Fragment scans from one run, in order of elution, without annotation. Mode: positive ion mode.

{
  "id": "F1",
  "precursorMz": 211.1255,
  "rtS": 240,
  "mzs": [169.054, 193.056, 154.050, 211.125, 138.102, 167.037, 70.030, 98.029, 194.059, 170.058, 183.127, 166.043, 86.064, 114.063, 192.049, 168.045, 194.096, 155.130, 115.024, 185.050, 140.024, 166.100, 153.041, 183.033, 127.061, 167.131, 142.042, 104.983],
  "intensities": [100, 94, 21, 21, 19, 19, 17, 16, 11, 11, 10, 8, 8, 8, 7, 5, 5, 5, 4, 4, 4, 4, 3, 3, 3, 2, 2, 2]
}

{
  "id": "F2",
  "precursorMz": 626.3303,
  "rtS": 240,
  "mzs": [273.121, 183.128, 301.118, 211.126, 623.032, 206.037, 398.176, 274.124, 116.042, 188.025, 326.197, 302.121, 70.030, 184.132, 229.138, 212.129, 624.034, 399.179, 541.007, 327.201, 511.263, 207.041, 217.055],
  "intensities": [100, 76, 57, 54, 29, 26, 18, 17, 15, 15, 14, 11, 10, 10, 9, 7, 6, 5, 3, 3, 2, 2, 2]
}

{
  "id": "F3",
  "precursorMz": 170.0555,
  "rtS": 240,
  "mzs": [131.060, 117.042, 91.022, 130.974, 106.995, 148.989, 115.025, 116.003, 103.025, 116.033, 98.944, 70.029, 167.004, 125.010, 141.074, 83.982, 97.988, 129.042, 95.054, 88.982, 105.041, 109.047],
  "intensities": [100, 94, 71, 61, 44, 42, 30, 30, 24, 15, 14, 13, 12, 9, 9, 8, 8, 7, 6, 6, 6, 6]
}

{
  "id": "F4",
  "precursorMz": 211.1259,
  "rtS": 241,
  "mzs": [193.056, 169.053, 98.028, 211.125, 154.049, 138.102, 183.128, 167.040, 70.029, 170.057, 114.062, 166.044, 192.049, 155.131, 168.044, 115.025, 185.051, 153.043, 86.063, 140.026, 72.010, 194.060, 135.071, 137.047, 166.098, 142.043, 105.040, 139.030, 183.035, 195.065, 191.136, 184.133, 130.977, 134.996, 194.094],
  "intensities": [100, 95, 31, 25, 24, 20, 16, 15, 13, 10, 8, 8, 8, 7, 7, 6, 6, 6, 5, 4, 4, 4, 3, 3, 3, 3, 3, 2, 2, 2, 2, 2, 2, 2, 2]
}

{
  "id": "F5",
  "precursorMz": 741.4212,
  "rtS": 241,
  "mzs": [283.095, 380.153, 255.098, 493.241, 381.156, 284.098, 229.137, 227.100, 465.244, 494.243, 256.102, 183.128, 211.127, 231.153, 606.326, 382.160, 466.246, 70.030, 263.127, 285.103, 86.063, 441.300],
  "intensities": [100, 96, 47, 26, 23, 17, 10, 10, 9, 9, 8, 6, 5, 4, 4, 4, 3, 3, 3, 3, 2, 2]
}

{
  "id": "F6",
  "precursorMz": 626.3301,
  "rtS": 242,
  "mzs": [623.032, 273.121, 183.129, 301.118, 211.126, 206.038, 624.035, 70.029, 398.175, 274.124, 116.043, 229.138, 188.026, 326.197, 541.007, 184.131, 302.120, 212.128, 622.028, 559.018, 478.988, 399.181, 476.993, 540.008, 477.986, 327.200, 542.009, 86.064, 394.969, 289.932],
  "intensities": [100, 85, 70, 48, 47, 26, 23, 15, 15, 15, 14, 13, 12, 12, 11, 9, 8, 5, 5, 5, 3, 3, 3, 3, 2, 2, 2, 2, 2, 2]
}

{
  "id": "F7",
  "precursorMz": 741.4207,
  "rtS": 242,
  "mzs": [283.095, 380.153, 255.098, 493.240, 381.156, 284.099, 229.138, 227.100, 465.246, 256.101, 183.129, 211.125, 494.244, 231.153, 606.326, 120.054, 344.174, 236.123, 352.157, 86.063, 382.157, 285.102, 70.030, 326.198, 263.125, 466.247, 441.305, 388.188, 199.088, 244.114, 583.319, 155.060, 219.094],
  "intensities": [100, 88, 55, 27, 26, 18, 18, 11, 10, 9, 9, 8, 7, 5, 5, 4, 4, 3, 3, 3, 3, 3, 3, 3, 3, 3, 3, 2, 2, 2, 2, 2, 2]
}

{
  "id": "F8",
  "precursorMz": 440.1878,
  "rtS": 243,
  "mzs": [280.131, 185.051, 281.134, 213.049, 308.128, 167.037, 266.116, 195.036, 186.055, 214.048, 229.138, 70.029, 212.064, 282.139, 262.118, 183.128, 224.065, 282.075, 309.132],
  "intensities": [100, 26, 23, 19, 8, 8, 6, 6, 3, 3, 3, 3, 3, 3, 3, 3, 2, 2, 2]
}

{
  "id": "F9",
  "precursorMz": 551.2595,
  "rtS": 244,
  "mzs": [280.131, 308.128, 281.135, 244.114, 264.099, 309.131, 213.048, 292.094, 185.050, 147.052, 229.138, 167.038, 549.371, 282.138, 245.116],
  "intensities": [100, 34, 23, 13, 11, 10, 7, 6, 5, 5, 3, 3, 3, 2, 2]
}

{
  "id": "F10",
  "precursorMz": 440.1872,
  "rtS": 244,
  "mzs": [280.132, 185.050, 213.047, 281.137, 120.053, 167.039, 324.123, 266.114, 229.140, 116.044, 183.130, 136.049, 308.125, 195.095, 306.115, 129.075, 267.132, 195.038, 214.050, 84.048, 70.030, 186.053, 325.131, 211.127, 212.064, 226.100, 110.041, 278.115, 326.200, 437.284, 304.120, 197.106, 127.061, 264.070, 248.132, 238.085],
  "intensities": [100, 36, 31, 26, 16, 15, 14, 13, 13, 11, 11, 11, 11, 10, 9, 9, 8, 8, 8, 8, 7, 7, 6, 6, 5, 5, 5, 5, 5, 4, 4, 4, 4, 4, 4, 4]
}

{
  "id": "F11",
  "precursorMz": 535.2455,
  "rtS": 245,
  "mzs": [535.245, 526.239, 526.739, 513.232, 513.733, 521.246, 527.239, 504.226, 504.726, 520.240, 521.745, 517.232, 514.235, 520.741, 512.740, 499.230, 263.125, 533.309, 512.241, 184.186, 70.030, 517.735, 527.741, 522.250, 511.737, 532.244, 418.689, 136.050, 280.131, 505.225, 396.689, 511.231, 229.141, 352.119, 478.232, 495.221],
  "intensities": [100, 16, 12, 11, 7, 6, 6, 5, 4, 4, 4, 3, 3, 2, 2, 2, 2, 2, 2, 2, 2, 2, 2, 2, 2, 1, 1, 1, 1, 1, 1, 1, 1, 1, 1, 1]
}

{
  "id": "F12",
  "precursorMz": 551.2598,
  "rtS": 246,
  "mzs": [280.132, 308.127, 281.134, 244.113, 213.048, 309.131, 185.051, 147.053, 264.099, 167.038, 195.035, 549.371],
  "intensities": [100, 30, 23, 10, 8, 7, 6, 5, 4, 3, 2, 2]
}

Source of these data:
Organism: Micrococcus sp.
Acquired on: impact HD
Extract: SPE HLB, 100% MeOH elution
Material: culture extract of skin isolate
Medium: TSB
Setting: human skin isolate
Data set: Human Skin Microbiome Isolates
Accession: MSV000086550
